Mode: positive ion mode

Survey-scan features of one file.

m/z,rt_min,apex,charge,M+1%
545.481,17.33,2.4e1,-,-
954.602,17.33,1.7e1,-,-
562.523,17.34,5.5e1,-,-
844.628,17.34,4.8e1,1,72
601.528,17.34,4.1e1,-,-
645.599,17.34,3.6e1,-,-
519.459,17.34,2.8e1,-,-
265.960,17.34,2.1e1,-,-
549.502,17.34,4.7e1,-,-
522.489,17.34,3.8e1,-,-
719.547,17.34,3.4e1,-,-
520.479,17.34,3.3e1,-,-
599.525,17.34,3.0e1,-,-
441.309,17.34,2.9e1,-,-
102.086,17.34,1.9e1,-,-
380.340,17.34,1.9e1,-,-
512.415,17.34,1.3e1,-,-
602.549,17.35,5.2e1,-,-
547.494,17.35,4.2e1,-,-
702.677,17.35,4.1e1,-,-
539.527,17.35,3.1e1,-,-
641.583,17.35,2.6e1,-,-
528.426,17.35,2.5e1,-,-
686.650,17.36,5.2e1,-,-
574.526,17.36,5.1e1,-,-
647.610,17.36,4.6e1,-,-
959.571,17.36,3.7e1,-,-
498.502,17.36,3.0e1,-,-
511.489,17.36,2.6e1,-,-
585.496,17.36,2.4e1,-,-
573.504,17.37,4.4e1,-,-
704.698,17.37,4.3e1,-,-
612.621,17.37,3.7e1,-,-
518.463,17.37,2.1e1,-,-
393.302,17.37,1.7e1,-,-
579.554,17.38,5.4e1,-,-
630.589,17.38,5.0e1,-,-
603.547,17.38,4.8e1,-,-
575.516,17.38,4.1e1,-,-
692.696,17.38,4.0e1,-,-
589.546,17.38,3.9e1,-,-
642.582,17.38,3.8e1,-,-
313.240,17.38,2.6e1,-,-
584.486,17.38,2.5e1,-,-
555.566,17.38,2.4e1,-,-
421.331,17.38,2.0e1,-,-
565.543,17.39,4.7e1,-,-
718.708,17.39,4.3e1,-,-
661.636,17.39,3.5e1,-,-
675.630,17.39,3.4e1,-,-
533.469,17.39,2.9e1,-,-
569.577,17.39,2.8e1,-,-
526.519,17.39,5.3e1,-,-
586.523,17.39,4.5e1,-,-
612.532,17.39,3.3e1,-,-
521.467,17.39,3.1e1,-,-
663.658,17.39,3.0e1,-,-
721.535,17.39,2.7e1,-,-
158.962,17.39,1.6e1,-,-
693.725,17.39,1.3e1,-,-
692.680,17.40,4.3e1,-,-
599.515,17.40,3.2e1,-,-
508.486,17.40,3.0e1,-,-
542.560,17.40,2.4e1,-,-
726.681,17.40,2.0e1,-,-
261.135,17.40,1.7e1,-,-
327.250,17.40,1.5e1,-,-
727.657,17.40,1.4e1,-,-
215.132,17.40,1.3e1,-,-
676.660,17.41,5.5e1,-,-
494.462,17.41,2.5e1,-,-
492.455,17.41,1.9e1,-,-
587.522,17.42,4.8e1,-,-
623.610,17.42,4.1e1,-,-
691.657,17.42,3.2e1,-,-
539.539,17.42,3.1e1,-,-
419.311,17.42,2.4e1,-,-
498.494,17.42,2.3e1,-,-
452.400,17.42,2.1e1,-,-
457.337,17.42,1.1e1,-,-
705.516,17.43,3.7e1,-,-
129.989,17.43,2.4e1,-,-
484.484,17.43,1.9e1,-,-
736.514,17.43,1.6e1,-,-
579.562,17.44,5.3e1,-,-
541.538,17.44,3.3e1,-,-
571.478,17.44,3.1e1,-,-
477.409,17.44,1.6e1,-,-
587.513,17.45,4.7e1,-,-
401.287,17.45,4.2e1,-,-
546.503,17.45,3.6e1,-,-
718.689,17.45,2.8e1,-,-
265.965,17.45,2.8e1,-,-
698.212,17.45,2.6e1,-,-
424.367,17.45,2.5e1,-,-
473.341,17.45,2.3e1,-,-
514.540,17.45,2.3e1,-,-
217.103,17.45,3.1e1,-,-
146.980,17.45,3.0e1,-,-
391.289,17.45,2.8e1,-,-
671.608,17.45,2.4e1,-,-
679.684,17.45,2.3e1,-,-
136.021,17.45,1.3e1,-,-
357.263,17.46,5.0e1,-,-
589.526,17.46,4.3e1,-,-
686.643,17.46,4.2e1,-,-
526.526,17.46,3.6e1,-,-
670.610,17.46,3.3e1,-,-
512.510,17.46,3.2e1,-,-
341.270,17.46,2.3e1,-,-
625.516,17.46,2.0e1,-,-
560.510,17.47,4.8e1,-,-
633.597,17.47,4.6e1,-,-
672.638,17.47,4.3e1,-,-
704.683,17.47,3.9e1,-,-
542.448,17.47,1.8e1,-,-
562.529,17.48,5.5e1,-,-
621.607,17.48,4.1e1,-,-
586.532,17.48,3.9e1,-,-
647.622,17.48,3.1e1,-,-
866.496,17.49,5.5e1,-,-
686.451,17.49,5.0e1,-,-
709.500,17.49,4.9e1,-,-
497.469,17.49,2.6e1,-,-
728.576,17.49,2.3e1,-,-
720.728,17.49,2.2e1,-,-
102.090,17.49,2.0e1,-,-
761.554,17.49,1.5e1,-,-
904.510,17.50,5.3e1,-,-
659.611,17.50,3.4e1,-,-
535.488,17.50,3.3e1,-,-
545.471,17.50,2.8e1,-,-
521.484,17.50,2.7e1,-,-
767.510,17.50,5.4e1,-,-
765.509,17.50,5.1e1,-,-
628.575,17.50,5.1e1,-,-
635.612,17.50,4.7e1,-,-
508.482,17.50,3.6e1,-,-
629.562,17.50,3.3e1,-,-
583.595,17.50,2.8e1,-,-
493.433,17.50,1.6e1,-,-
692.664,17.51,4.8e1,-,-
603.548,17.51,4.6e1,-,-
567.550,17.51,3.8e1,-,-
484.474,17.51,2.1e1,-,-
658.616,17.52,5.0e1,-,-
542.562,17.52,3.4e1,-,-
523.490,17.52,3.0e1,-,-
529.424,17.52,2.2e1,-,-
380.331,17.52,2.2e1,-,-
660.622,17.53,5.6e1,-,-
548.515,17.53,5.1e1,-,-
686.651,17.53,5.1e1,-,-
522.496,17.53,4.7e1,-,-
573.499,17.53,3.7e1,-,-
510.496,17.53,3.5e1,-,-
740.673,17.53,2.8e1,-,-
532.479,17.53,2.7e1,-,-
559.494,17.53,2.7e1,-,-
406.339,17.53,2.2e1,-,-
698.203,17.53,1.5e1,-,-
536.511,17.54,5.2e1,-,-
684.607,17.54,4.6e1,-,-
551.524,17.54,4.3e1,-,-
520.468,17.54,3.0e1,-,-
561.512,17.54,3.0e1,-,-
339.349,17.54,2.5e1,-,-
495.455,17.54,2.0e1,-,-
261.130,17.54,1.7e1,-,-
682.627,17.55,3.3e1,-,-
525.505,17.55,2.9e1,-,-
479.427,17.55,1.4e1,-,-
617.563,17.56,5.5e1,-,-
676.667,17.56,5.4e1,-,-
357.263,17.56,4.4e1,-,-
649.646,17.56,4.0e1,-,-
498.490,17.56,2.9e1,-,-
506.455,17.56,2.0e1,-,-
124.089,17.56,1.3e1,-,-
579.546,17.56,5.3e1,-,-
674.658,17.56,5.1e1,-,-
546.492,17.56,3.1e1,-,-
385.290,17.56,3.0e1,-,-
649.492,17.56,2.6e1,-,-
677.486,17.56,2.5e1,-,-
597.487,17.56,1.7e1,-,-
358.261,17.56,1.2e1,-,-
630.593,17.57,5.2e1,-,-
645.602,17.57,3.9e1,-,-
718.702,17.57,3.7e1,-,-
112.088,17.57,2.8e1,-,-
714.702,17.57,2.2e1,-,-
524.510,17.58,4.5e1,-,-
128.144,17.58,4.3e1,-,-
642.578,17.58,4.1e1,-,-
129.988,17.58,3.4e1,-,-
399.313,17.58,3.2e1,-,-
663.655,17.58,3.0e1,-,-
961.559,17.58,1.8e1,-,-
603.560,17.59,5.0e1,-,-
